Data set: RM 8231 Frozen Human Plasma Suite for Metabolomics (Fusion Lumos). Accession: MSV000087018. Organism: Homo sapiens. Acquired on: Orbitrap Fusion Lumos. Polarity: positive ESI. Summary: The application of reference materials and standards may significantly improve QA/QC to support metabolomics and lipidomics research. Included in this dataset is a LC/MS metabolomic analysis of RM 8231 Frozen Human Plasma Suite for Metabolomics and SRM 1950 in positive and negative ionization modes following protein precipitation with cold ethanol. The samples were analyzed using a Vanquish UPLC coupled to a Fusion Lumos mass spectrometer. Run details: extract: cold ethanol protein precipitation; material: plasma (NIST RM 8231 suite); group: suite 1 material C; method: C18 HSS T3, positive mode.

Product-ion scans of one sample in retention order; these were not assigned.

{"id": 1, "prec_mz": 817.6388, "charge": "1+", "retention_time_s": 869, "ms2": [[60.0803, 4], [86.0957, 15], [87.0991, 3], [124.9991, 9], [184.0726, 100], [185.0760, 31], [186.0771, 21], [187.0800, 2]]}

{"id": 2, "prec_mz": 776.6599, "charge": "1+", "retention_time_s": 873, "ms2": [[60.0802, 4], [86.0957, 16], [87.0992, 2], [124.9991, 9], [146.9810, 7], [184.0726, 100], [185.0760, 21], [186.0770, 15]]}

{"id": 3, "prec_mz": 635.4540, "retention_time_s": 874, "ms2": [[264.2676, 40], [265.2710, 73], [266.2755, 44], [267.2816, 10], [283.2817, 12], [337.2043, 19], [355.2149, 72], [373.2251, 100], [387.2408, 8], [635.4539, 29]]}

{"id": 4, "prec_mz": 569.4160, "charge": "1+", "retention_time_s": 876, "ms2": [[72.0017, 36], [104.1066, 47], [109.1000, 42], [184.0724, 100], [415.4325, 48], [458.5225, 39]]}

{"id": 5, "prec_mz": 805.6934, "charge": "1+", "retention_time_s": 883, "ms2": [[60.0803, 3], [71.0725, 2], [86.0958, 15], [87.0990, 4], [104.1064, 2], [124.9991, 10], [184.0727, 100], [185.0761, 27], [186.0771, 20], [187.0806, 5]]}

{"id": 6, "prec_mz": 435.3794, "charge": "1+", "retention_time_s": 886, "ms2": [[55.0539, 5], [57.0695, 7], [67.0538, 10], [69.0692, 5], [81.0692, 11], [86.0962, 5], [95.0848, 10], [109.1002, 7], [184.0719, 5], [435.3792, 100]]}

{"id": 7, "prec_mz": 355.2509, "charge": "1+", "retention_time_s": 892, "ms2": [[56.9645, 11], [57.0696, 3], [71.0853, 2], [73.0464, 17], [91.0569, 24], [268.9771, 4], [285.0087, 15], [323.2254, 25], [341.2350, 100], [355.2540, 6]]}

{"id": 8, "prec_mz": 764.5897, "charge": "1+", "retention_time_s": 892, "ms2": [[71.0848, 3], [81.0692, 3], [83.0848, 3], [146.9807, 82], [184.0723, 14], [264.2676, 4], [378.3713, 5], [600.6038, 6], [640.5977, 100], [764.5886, 16]]}

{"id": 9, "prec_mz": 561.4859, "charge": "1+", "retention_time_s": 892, "ms2": [[57.0694, 23], [67.0537, 46], [69.0694, 34], [81.0693, 66], [83.0849, 32], [95.0849, 78], [97.1005, 24], [109.1005, 39], [121.1006, 21], [561.4892, 100]]}

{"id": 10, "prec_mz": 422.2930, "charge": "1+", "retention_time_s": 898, "ms2": [[84.9590, 17], [374.2723, 5], [376.2884, 27], [392.2828, 11], [394.2981, 100], [408.3148, 2], [412.3086, 5], [422.2931, 21]]}

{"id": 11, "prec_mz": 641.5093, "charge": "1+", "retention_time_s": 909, "ms2": [[57.0694, 9], [67.0539, 8], [69.0694, 9], [71.0851, 13], [81.0693, 9], [83.0850, 7], [95.0847, 11], [292.2990, 14], [293.3031, 12], [641.5082, 100]]}

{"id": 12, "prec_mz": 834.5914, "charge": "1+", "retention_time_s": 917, "ms2": [[60.0806, 4], [81.0694, 4], [86.0958, 15], [95.0849, 4], [98.9837, 4], [124.9991, 11], [184.0727, 100], [185.0760, 4], [236.2368, 26], [264.2678, 13]]}

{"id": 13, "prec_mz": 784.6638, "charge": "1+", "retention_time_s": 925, "ms2": [[60.0804, 3], [86.0958, 14], [104.1062, 2], [124.9990, 7], [184.0727, 100], [185.0761, 4], [264.2680, 19], [282.2785, 2]]}

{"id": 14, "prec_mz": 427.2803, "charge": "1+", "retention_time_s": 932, "ms2": [[57.0694, 9], [69.0693, 10], [71.0850, 6], [81.0693, 8], [83.0852, 8], [93.0693, 5], [95.0848, 9], [109.1005, 6], [315.1548, 7], [427.2810, 100]]}

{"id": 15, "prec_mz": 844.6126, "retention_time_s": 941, "ms2": [[67.0542, 3], [81.0698, 4], [85.0283, 3], [86.0961, 14], [124.9994, 7], [184.0728, 100], [185.0760, 6], [252.2675, 12], [264.2677, 83], [282.2788, 8]]}

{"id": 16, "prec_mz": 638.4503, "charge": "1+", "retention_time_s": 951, "ms2": [[67.0537, 2], [69.0693, 3], [79.0536, 2], [146.9809, 68], [236.2365, 2], [280.2627, 5], [474.4655, 6], [492.4761, 2], [514.4581, 100], [638.4496, 21]]}

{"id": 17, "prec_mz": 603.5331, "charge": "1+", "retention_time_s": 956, "ms2": [[55.0538, 47], [67.0536, 64], [69.0693, 81], [81.0692, 87], [83.0848, 72], [95.0847, 100], [97.1004, 49], [109.1003, 51], [121.1003, 44], [603.5343, 77]]}

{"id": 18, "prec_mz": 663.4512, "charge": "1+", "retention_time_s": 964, "ms2": [[57.0696, 22], [81.0695, 3], [184.0728, 9], [327.0767, 28], [383.1393, 55], [439.2013, 72], [495.2633, 100], [551.3256, 46], [607.3871, 15], [663.4498, 4]]}

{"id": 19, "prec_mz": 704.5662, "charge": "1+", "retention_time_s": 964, "ms2": [[60.0803, 4], [86.0958, 16], [87.0991, 5], [124.9991, 8], [184.0726, 100], [185.0759, 41], [186.0772, 34], [187.0804, 4]]}

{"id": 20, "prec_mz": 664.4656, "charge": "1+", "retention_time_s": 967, "ms2": [[60.0508, 3], [67.0537, 3], [81.0693, 3], [95.0848, 3], [146.9809, 62], [280.2628, 5], [496.2682, 3], [500.4810, 7], [540.4737, 100], [664.4653, 16]]}

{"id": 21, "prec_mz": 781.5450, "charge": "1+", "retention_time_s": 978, "ms2": [[60.0803, 4], [86.0958, 16], [87.0991, 4], [124.9991, 9], [184.0727, 100], [185.0759, 30], [186.0771, 19], [187.0806, 3]]}

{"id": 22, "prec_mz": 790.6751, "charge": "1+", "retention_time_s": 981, "ms2": [[60.0803, 4], [86.0957, 16], [87.0991, 5], [124.9992, 10], [184.0726, 100], [185.0759, 33], [186.0771, 24], [187.0797, 2]]}

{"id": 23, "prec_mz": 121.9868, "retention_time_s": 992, "ms2": [[53.0383, 2], [57.9344, 100], [59.9400, 6], [67.0538, 2], [79.0536, 5], [80.0488, 3], [94.0644, 4], [95.0484, 2], [107.0722, 4], [107.9708, 15]]}

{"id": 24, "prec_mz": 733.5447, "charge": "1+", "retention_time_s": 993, "ms2": [[60.0803, 3], [86.0957, 14], [87.0990, 4], [124.9991, 6], [184.0727, 100], [185.0759, 39], [186.0772, 29], [187.0804, 4]]}

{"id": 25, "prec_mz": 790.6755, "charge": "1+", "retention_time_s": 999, "ms2": [[60.0804, 3], [86.0958, 13], [87.0992, 2], [124.9991, 7], [184.0726, 100], [185.0760, 19], [186.0771, 14]]}

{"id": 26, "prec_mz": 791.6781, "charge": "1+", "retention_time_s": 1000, "ms2": [[60.0803, 3], [86.0957, 13], [124.9990, 7], [184.0726, 100], [185.0759, 13], [186.0771, 5]]}

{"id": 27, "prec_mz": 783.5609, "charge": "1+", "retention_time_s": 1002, "ms2": [[60.0803, 4], [86.0957, 18], [87.0991, 4], [124.9991, 10], [184.0727, 100], [185.0759, 31], [186.0772, 24], [187.0801, 3]]}

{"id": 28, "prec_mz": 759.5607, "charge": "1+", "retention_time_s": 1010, "ms2": [[60.0804, 3], [86.0958, 15], [87.0992, 5], [124.9991, 8], [184.0727, 100], [185.0760, 35], [186.0771, 25], [187.0801, 3]]}

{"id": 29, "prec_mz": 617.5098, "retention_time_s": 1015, "ms2": [[57.0695, 9], [67.0537, 9], [69.0695, 8], [81.0692, 12], [86.0959, 7], [95.0851, 11], [97.1003, 8], [104.1063, 14], [109.1006, 9], [617.5090, 100]]}

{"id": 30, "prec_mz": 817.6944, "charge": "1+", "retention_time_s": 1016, "ms2": [[60.0803, 4], [71.0723, 2], [86.0957, 18], [87.0991, 3], [124.9990, 11], [184.0726, 100], [185.0759, 15], [186.0771, 13], [187.0798, 2]]}
